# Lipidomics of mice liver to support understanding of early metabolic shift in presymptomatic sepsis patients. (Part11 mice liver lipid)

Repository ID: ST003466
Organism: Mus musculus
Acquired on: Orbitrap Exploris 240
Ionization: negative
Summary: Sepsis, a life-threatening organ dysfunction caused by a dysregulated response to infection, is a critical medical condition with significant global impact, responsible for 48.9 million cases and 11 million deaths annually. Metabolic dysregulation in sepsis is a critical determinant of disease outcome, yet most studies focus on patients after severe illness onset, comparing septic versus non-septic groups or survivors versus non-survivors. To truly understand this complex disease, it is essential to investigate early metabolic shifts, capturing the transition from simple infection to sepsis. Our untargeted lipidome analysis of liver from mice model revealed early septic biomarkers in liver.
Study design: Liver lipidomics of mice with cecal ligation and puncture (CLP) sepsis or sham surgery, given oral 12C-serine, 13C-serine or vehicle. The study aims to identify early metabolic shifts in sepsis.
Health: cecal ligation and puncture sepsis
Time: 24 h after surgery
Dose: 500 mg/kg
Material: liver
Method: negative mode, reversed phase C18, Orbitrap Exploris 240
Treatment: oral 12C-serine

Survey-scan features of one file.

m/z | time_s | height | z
593.122 | 378 | 3.6e6 | 1
683.172 | 378 | 1.5e6 | 1
962.533 | 378 | 4.4e5 | 1
826.560 | 378 | 1.2e7 | 1
894.547 | 378 | 1.3e6 | 1
956.517 | 378 | 7.8e5 | 1
871.534 | 378 | 7.5e5 | 1
816.531 | 378 | 5.0e5 | 1
1024.505 | 379 | 4.4e5 | 1
712.492 | 382 | 2.6e6 | 1
736.492 | 390 | 2.6e6 | 1
762.507 | 390 | 2.6e6 | 1
818.065 | 390 | 1.8e6 | 1
828.094 | 390 | 1.3e6 | 1
810.034 | 390 | 6.6e5 | 1
808.036 | 390 | 5.3e5 | 1
799.139 | 391 | 6.8e6 | 1
746.168 | 391 | 1.8e6 | 1
755.174 | 391 | 6.7e5 | 1
719.149 | 392 | 3.4e6 | 1
797.165 | 392 | 3.1e6 | 1
740.546 | 392 | 7.2e5 | 1
593.122 | 393 | 3.0e7 | 1
683.172 | 393 | 4.6e6 | 1
800.544 | 393 | 2.8e6 | 1
639.128 | 393 | 1.7e6 | 1
729.177 | 393 | 4.2e5 | -
202.079 | 393 | 1.1e6 | 1
788.547 | 395 | 5.5e5 | 1
440.889 | 397 | 4.1e5 | -
590.333 | 397 | 5.9e5 | -
546.189 | 398 | 2.1e6 | 1
556.218 | 398 | 9.1e5 | 1
550.183 | 398 | 6.4e5 | -
591.329 | 399 | 2.2e6 | 1
547.322 | 399 | 1.8e6 | 1
597.304 | 399 | 4.2e5 | 1
206.973 | 401 | 8.1e6 | -
221.025 | 402 | 1.5e6 | -
815.554 | 402 | 6.0e5 | 1
747.565 | 403 | 6.0e6 | 1
203.087 | 403 | 4.2e5 | -
712.492 | 404 | 1.8e6 | 1
202.079 | 404 | 1.4e6 | 1
980.517 | 405 | 2.1e6 | -
840.531 | 405 | 1.2e6 | 1
850.560 | 406 | 7.0e7 | 1
918.547 | 406 | 4.0e6 | -
909.553 | 406 | 7.6e5 | 1
920.553 | 406 | 7.1e5 | 1
867.549 | 406 | 5.4e5 | -
738.507 | 407 | 4.3e6 | 1
491.359 | 407 | 4.1e5 | 1
729.507 | 408 | 4.5e5 | 1
919.550 | 409 | 2.1e6 | -
981.521 | 409 | 1.1e6 | -
902.522 | 409 | 7.3e5 | -
493.242 | 410 | 1.5e6 | 1
1048.505 | 410 | 8.7e5 | 1
986.534 | 410 | 8.0e5 | 1
814.560 | 410 | 5.4e5 | -
893.155 | 410 | 4.3e5 | 1
346.018 | 414 | 5.2e5 | -
210.950 | 414 | 1.9e6 | -
256.955 | 414 | 1.8e6 | -
341.049 | 414 | 4.4e5 | 1
299.002 | 415 | 7.5e5 | 1
782.637 | 418 | 5.2e5 | 1
1006.533 | 418 | 4.4e5 | 1
876.575 | 419 | 7.4e6 | 1
944.563 | 419 | 8.1e5 | 1
834.528 | 420 | 7.5e6 | 1
856.510 | 420 | 7.1e5 | 1
918.481 | 420 | 5.3e5 | 1
712.492 | 422 | 4.1e5 | 1
219.845 | 423 | 4.1e5 | -
304.914 | 425 | 6.6e5 | -
844.531 | 428 | 9.8e5 | 1
887.193 | 428 | 6.8e5 | 1
776.544 | 429 | 7.9e6 | 1
906.502 | 429 | 4.4e5 | 1
1015.507 | 432 | 1.0e6 | 1
1083.494 | 432 | 4.8e5 | 1
1021.524 | 432 | 4.1e5 | 1
953.536 | 432 | 1.9e6 | 1
1001.518 | 432 | 4.3e5 | 1
491.359 | 433 | 4.8e5 | -
885.549 | 435 | 6.1e7 | 1
957.521 | 435 | 4.5e5 | 1
860.474 | 436 | 4.2e5 | -
956.517 | 437 | 7.3e5 | -
762.507 | 437 | 8.8e7 | 1
826.560 | 437 | 4.1e7 | 1
202.079 | 437 | 2.2e6 | 1
203.087 | 437 | 5.4e5 | -
830.494 | 441 | 2.7e6 | 1
892.465 | 441 | 1.4e6 | 1
816.530 | 441 | 5.0e5 | -
894.547 | 442 | 1.4e6 | 1
898.482 | 442 | 5.0e5 | 1
960.452 | 442 | 4.7e5 | 1
911.568 | 442 | 4.2e5 | -
210.950 | 446 | 1.5e6 | -
256.955 | 446 | 1.2e6 | -
299.002 | 446 | 4.9e5 | 1
982.533 | 446 | 4.4e5 | 1
852.575 | 447 | 9.7e6 | 1
920.562 | 447 | 8.9e5 | 1
856.510 | 448 | 1.1e6 | 1
749.581 | 448 | 7.8e5 | 1
747.518 | 448 | 2.3e6 | 1
918.482 | 448 | 6.8e5 | 1
788.523 | 450 | 1.7e7 | 1
810.528 | 450 | 5.4e6 | 1
861.550 | 450 | 3.4e6 | 1
580.494 | 450 | 7.4e5 | -
743.139 | 450 | 7.9e6 | 1
833.189 | 450 | 5.7e5 | 1
789.144 | 450 | 4.9e5 | 1
744.563 | 451 | 6.6e5 | 1
817.156 | 451 | 5.8e5 | 1
803.196 | 452 | 5.6e5 | 1
803.662 | 454 | 4.1e5 | -
202.079 | 455 | 1.9e6 | 1
203.087 | 455 | 6.4e5 | -
802.560 | 456 | 1.3e8 | 1
595.101 | 456 | 1.5e6 | 1
667.141 | 457 | 3.4e6 | 1
872.554 | 457 | 6.5e5 | 1
802.481 | 458 | 7.4e5 | -
794.531 | 458 | 5.0e5 | 1
670.139 | 458 | 7.3e5 | 1
713.147 | 458 | 4.8e5 | 1
870.547 | 460 | 4.2e6 | 1
932.518 | 460 | 2.1e6 | 1
792.531 | 460 | 1.2e6 | 1
854.523 | 460 | 6.8e5 | -
819.550 | 460 | 4.8e5 | -
493.242 | 461 | 1.4e6 | 1
1000.505 | 461 | 8.3e5 | 1
938.534 | 461 | 8.1e5 | 1
860.519 | 461 | 4.1e5 | 1
688.492 | 463 | 8.7e5 | 1
896.562 | 467 | 1.6e6 | 1
818.547 | 467 | 4.8e5 | -
958.533 | 467 | 7.6e5 | 1
786.529 | 468 | 5.6e5 | 1
828.575 | 469 | 1.9e7 | 1
807.498 | 470 | 1.5e6 | 1
743.138 | 470 | 4.9e5 | -
864.575 | 470 | 4.3e5 | 1
738.507 | 471 | 5.1e7 | 1
1478.023 | 471 | 9.5e5 | 1
874.482 | 471 | 6.8e5 | 1
868.465 | 471 | 1.8e6 | 1
806.495 | 473 | 3.2e6 | -
836.474 | 473 | 5.1e5 | 1
936.452 | 473 | 7.5e5 | 1
1025.195 | 480 | 1.4e6 | 1
969.224 | 480 | 7.8e5 | -
1021.197 | 480 | 5.5e6 | 1
944.203 | 480 | 9.2e5 | 1
962.468 | 480 | 6.9e5 | -
239.060 | 481 | 1.8e6 | -
1042.120 | 481 | 1.7e6 | 1
1040.122 | 481 | 1.6e6 | 1
1050.152 | 481 | 1.2e6 | 1
1032.091 | 481 | 9.9e5 | 1
1030.093 | 481 | 7.3e5 | 1
951.234 | 482 | 7.1e6 | 1
313.078 | 482 | 2.7e6 | 1
941.205 | 482 | 1.3e6 | 1
223.028 | 482 | 1.2e6 | -
968.224 | 482 | 9.5e5 | -
970.223 | 482 | 7.1e5 | 1
1019.221 | 482 | 5.5e5 | 1
894.481 | 483 | 1.1e6 | 1
764.523 | 484 | 2.1e7 | 1
832.510 | 484 | 2.0e6 | 1
900.491 | 484 | 5.6e5 | -
887.565 | 484 | 2.8e6 | 1
852.575 | 484 | 1.3e6 | 1
797.604 | 488 | 2.0e6 | 1
789.144 | 488 | 6.6e5 | 1
743.139 | 489 | 7.4e6 | 1
833.189 | 489 | 8.5e5 | 1
854.589 | 490 | 1.0e6 | -
812.475 | 491 | 5.0e5 | -
714.507 | 492 | 4.3e7 | 1
1430.023 | 492 | 9.2e5 | 1
790.539 | 492 | 4.6e5 | 1
876.481 | 492 | 4.6e5 | 1
782.495 | 492 | 3.2e6 | 1
850.482 | 492 | 7.0e5 | 1
828.575 | 493 | 8.0e6 | 1
844.465 | 493 | 1.8e6 | 1
912.452 | 493 | 8.4e5 | 1
790.557 | 493 | 4.3e5 | -
896.562 | 494 | 7.1e5 | 1
667.141 | 494 | 4.4e5 | 1
